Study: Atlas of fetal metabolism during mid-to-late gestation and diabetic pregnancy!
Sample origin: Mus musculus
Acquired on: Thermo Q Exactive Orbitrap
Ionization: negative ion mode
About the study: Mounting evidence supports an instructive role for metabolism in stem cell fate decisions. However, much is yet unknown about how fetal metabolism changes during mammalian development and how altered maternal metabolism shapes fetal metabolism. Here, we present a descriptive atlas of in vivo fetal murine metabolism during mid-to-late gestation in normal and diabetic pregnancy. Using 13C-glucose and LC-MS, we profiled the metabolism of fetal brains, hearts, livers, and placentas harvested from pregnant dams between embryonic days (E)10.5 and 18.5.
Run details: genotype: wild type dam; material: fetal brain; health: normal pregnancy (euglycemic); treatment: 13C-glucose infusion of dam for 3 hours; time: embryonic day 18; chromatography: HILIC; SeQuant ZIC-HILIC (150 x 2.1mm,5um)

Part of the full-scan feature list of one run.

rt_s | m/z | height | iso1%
618 | 374.9835 | 1.6e4 | -
618 | 465.9780 | 1.3e4 | -
622 | 247.0552 | 1.5e5 | -
622 | 246.0599 | 1.3e5 | -
622 | 313.0017 | 6.9e4 | -
622 | 244.9505 | 4.3e4 | -
622 | 365.0329 | 3.0e4 | -
622 | 229.0445 | 2.9e4 | -
622 | 390.9784 | 2.6e4 | -
622 | 228.0492 | 2.3e4 | -
622 | 184.9676 | 2.1e4 | -
622 | 829.0690 | 2.0e4 | -
622 | 139.0049 | 1.6e4 | -
625 | 138.9685 | 2.1e5 | -
625 | 401.0473 | 2.0e5 | 14
625 | 252.9127 | 1.8e5 | -
625 | 344.0265 | 1.8e5 | -
625 | 166.9730 | 1.7e5 | 15
625 | 348.8998 | 7.4e4 | -
625 | 404.0404 | 6.0e4 | -
625 | 254.9018 | 5.2e4 | -
625 | 359.0374 | 5.0e4 | -
625 | 395.0846 | 4.8e4 | -
625 | 169.9831 | 4.0e4 | -
625 | 272.9198 | 3.6e4 | -
625 | 96.9611 | 3.1e4 | -
625 | 330.8895 | 2.5e4 | -
625 | 96.9459 | 2.5e4 | -
625 | 96.9828 | 2.0e4 | -
628 | 288.9849 | 1.9e5 | -
628 | 216.9164 | 1.1e5 | -
628 | 308.0455 | 1.1e5 | -
628 | 282.9509 | 9.7e4 | -
628 | 298.0244 | 9.0e4 | -
628 | 195.9249 | 8.7e4 | -
628 | 196.9296 | 8.6e4 | -
628 | 158.9323 | 8.0e4 | -
628 | 306.9954 | 7.0e4 | -
628 | 98.9624 | 6.6e4 | -
628 | 97.9575 | 5.6e4 | -
